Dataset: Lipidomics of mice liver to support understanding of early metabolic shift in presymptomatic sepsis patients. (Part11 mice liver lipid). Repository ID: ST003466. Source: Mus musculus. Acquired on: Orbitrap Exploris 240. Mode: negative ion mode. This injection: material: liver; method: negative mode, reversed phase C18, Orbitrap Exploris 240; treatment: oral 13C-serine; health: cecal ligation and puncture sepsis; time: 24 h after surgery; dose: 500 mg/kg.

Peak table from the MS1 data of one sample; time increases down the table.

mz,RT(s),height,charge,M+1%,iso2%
1022.201,573,8.9e4,1,69,46
945.183,573,7.8e4,1,78,57
1021.200,574,8.4e4,-,-,-
508.876,574,7.4e4,-,-,-
570.846,574,9.0e4,-,-,-
504.135,575,8.9e4,-,-,-
943.183,575,8.5e4,1,82,-
248.960,575,7.8e4,-,-,-
913.582,576,1.6e5,1,53,-
205.840,576,1.4e5,-,-,-
378.918,576,8.9e4,-,-,-
321.904,576,6.3e4,-,-,-
226.966,576,6.0e4,-,-,-
221.842,576,2.5e5,-,-,-
207.837,576,1.7e5,-,-,-
502.137,576,1.7e5,-,-,-
255.822,576,9.5e4,-,-,-
229.921,576,8.8e4,-,-,-
231.918,576,8.7e4,-,-,-
263.889,576,8.5e4,-,-,-
308.908,576,8.5e4,-,-,-
271.921,576,8.5e4,-,-,-
788.544,576,7.2e4,1,75,-
494.106,576,7.1e4,-,-,-
257.819,576,6.9e4,-,-,-
313.968,576,6.8e4,-,-,-
661.369,577,2.8e5,1,49,-
1121.527,578,1.4e5,-,-,-
768.545,578,7.4e4,-,-,-
291.200,578,6.0e4,-,-,-
682.430,579,1.9e5,1,33,-
663.368,579,1.8e5,1,52,-
608.507,579,1.3e5,1,43,-
1045.517,579,9.7e4,-,-,-
696.486,580,1.2e5,1,68,-
1069.518,580,7.2e4,-,-,-
766.539,580,3.1e5,1,54,-
595.487,580,2.6e5,1,48,-
673.397,580,2.5e5,1,31,-
536.504,580,1.6e5,1,42,-
849.501,580,1.3e5,-,-,-
1007.546,580,1.1e5,-,-,-
980.537,580,1.0e5,-,-,-
624.478,580,8.1e4,-,-,-
973.511,580,7.1e4,-,-,-
1188.511,580,6.6e4,-,-,-
681.427,581,3.4e5,-,-,-
991.569,581,2.9e5,-,-,-
621.521,581,1.6e5,-,-,-
1054.542,581,1.4e5,-,-,-
492.362,581,1.2e5,-,-,-
1043.514,581,7.9e4,-,-,-
227.494,581,6.1e4,-,-,-
938.553,582,2.6e5,1,70,-
672.401,582,2.5e5,-,-,-
1087.128,582,1.1e5,1,64,-
421.226,582,1.1e5,-,-,-
1328.049,582,1.1e5,-,-,-
1068.511,582,1.0e5,-,-,-
713.512,582,9.5e4,-,-,-
1250.481,582,8.1e4,-,-,-
724.527,582,5.9e4,-,-,-
1074.525,582,5.8e4,-,-,-
231.932,582,1.8e5,-,-,-
847.565,582,1.6e5,1,31,-
861.535,582,1.3e5,-,-,-
1046.521,582,7.4e4,-,-,-
853.535,582,7.0e4,-,-,-
981.467,582,6.1e4,-,-,-
241.946,582,5.8e4,-,-,-
974.522,583,2.0e5,-,-,-
203.074,583,1.5e5,-,-,-
344.135,583,9.6e4,-,-,-
1058.485,583,9.1e4,-,-,-
1084.555,583,7.4e4,-,-,-
622.524,583,6.8e4,-,-,-
876.512,583,6.8e4,-,-,-
1044.508,583,5.8e4,-,-,-
952.513,583,3.0e5,-,-,-
491.359,583,2.8e5,-,-,-
871.581,583,2.8e5,1,49,-
968.571,583,2.2e5,1,76,37
907.559,583,2.0e5,1,46,-
910.484,583,1.6e5,-,-,-
1016.568,583,1.3e5,1,57,-
1006.538,583,1.2e5,-,-,-
1182.494,583,1.2e5,-,-,-
1329.053,583,1.1e5,1,82,-
978.461,583,1.0e5,-,-,-
1085.129,583,9.1e4,1,101,-
936.469,583,8.5e4,-,-,-
972.508,583,8.4e4,-,-,-
976.522,583,8.1e4,-,-,-
935.465,583,7.5e4,-,-,-
213.651,583,6.4e4,-,-,-
449.312,583,6.4e4,-,-,-
593.122,583,6.4e4,-,-,-
888.504,584,2.7e5,1,52,33
874.500,584,1.9e5,-,-,-
201.071,584,1.7e5,-,-,-
1119.446,584,8.8e4,-,-,-
938.472,584,8.8e4,-,-,-
855.681,584,8.7e4,-,-,-
1098.528,584,6.4e4,-,-,-
954.520,584,5.8e4,-,-,-
203.087,585,2.9e5,-,-,-
904.519,585,1.9e5,1,91,-
1114.507,585,1.8e5,1,56,-
1050.455,585,1.6e5,1,69,-
1056.472,585,1.6e5,-,-,-
850.498,585,1.4e5,1,41,-
1042.511,585,1.2e5,-,-,-
992.572,585,1.2e5,-,-,-
1058.554,585,1.1e5,-,-,-
967.569,585,7.8e4,-,-,-
916.485,585,7.0e4,-,-,-
1059.493,585,6.2e4,-,-,-
918.487,585,5.8e4,-,-,-
988.566,585,1.2e5,1,68,-
1049.454,585,8.5e4,-,-,-
915.553,585,7.6e4,-,-,-
937.478,585,7.6e4,-,-,-
912.549,586,2.5e5,1,76,54
1059.564,586,1.2e5,1,68,-
929.529,586,7.1e4,-,-,-
1000.525,586,6.0e4,-,-,-
805.104,587,2.5e5,1,58,-
953.517,587,1.5e5,-,-,-
833.601,587,1.3e5,-,-,-
1001.533,587,6.9e4,-,-,-
848.497,587,2.3e5,-,-,-
994.497,587,1.1e5,-,-,-
875.509,588,1.6e5,-,-,-
911.483,588,9.7e4,-,-,-
1118.442,588,9.6e4,-,-,-
942.487,588,8.8e4,1,63,-
1186.428,588,6.7e4,-,-,-
1041.523,588,6.5e4,-,-,-
1120.524,589,2.0e5,-,-,-
996.517,589,1.1e5,1,37,-
872.570,589,1.1e5,-,-,-
1036.559,589,9.6e4,-,-,-
1057.475,589,8.6e4,-,-,-
522.195,589,7.1e4,-,-,-
1183.497,589,6.5e4,-,-,-
502.137,589,2.1e5,-,-,-
512.166,589,1.4e5,1,29,41
504.135,589,1.2e5,-,-,-
239.903,589,1.1e5,-,-,-
975.527,589,1.1e5,-,-,-
318.937,589,9.4e4,-,-,-
1113.506,589,7.6e4,-,-,-
231.871,589,6.8e4,-,-,-
365.884,589,6.1e4,-,-,-
1136.497,589,5.9e4,1,75,-
948.593,590,1.4e5,1,67,-
900.584,591,6.6e4,-,-,-
225.002,591,6.6e4,-,-,-
1010.565,591,9.3e4,-,-,-
348.984,591,7.8e4,-,-,-
884.542,591,7.3e4,-,-,-
313.054,592,9.5e4,-,-,-
870.578,592,6.1e4,-,-,-
775.549,593,1.4e5,1,43,22
248.900,593,1.2e5,-,-,-
494.106,593,8.8e4,1,28,-
246.965,593,5.8e4,-,-,-
492.109,594,1.0e5,-,-,-
257.819,595,1.3e5,-,-,-
248.960,595,9.1e4,-,-,-
221.842,595,3.0e5,-,-,-
434.872,595,1.1e5,-,-,-
263.889,595,9.1e4,-,-,-
226.966,595,7.6e4,-,-,-
223.840,595,6.5e4,-,-,-
212.911,596,8.4e4,-,-,-
303.939,596,7.1e4,-,-,-
440.888,597,2.0e5,-,-,-
378.918,597,1.3e5,-,-,-
255.822,597,1.2e5,-,-,-
570.846,597,1.1e5,-,-,-
576.863,597,6.7e4,-,-,-
232.915,597,6.6e4,-,-,-
502.859,597,1.1e5,-,-,-
321.904,597,7.2e4,-,-,-
372.901,598,1.8e5,-,-,-
310.931,598,1.7e5,-,-,-
508.876,598,1.2e5,-,-,-
638.834,598,6.1e4,-,-,-
288.936,599,2.1e5,-,-,-
294.885,599,1.2e5,-,-,-
254.957,600,1.9e5,-,-,-
308.908,600,8.8e4,-,-,-
274.960,600,8.3e4,-,-,-
258.952,600,6.6e4,-,-,-
261.892,601,1.5e5,-,-,-
235.926,601,2.7e5,-,-,-
225.897,601,2.6e5,-,-,-
205.840,601,2.6e5,-,-,-
207.837,601,2.6e5,-,-,-
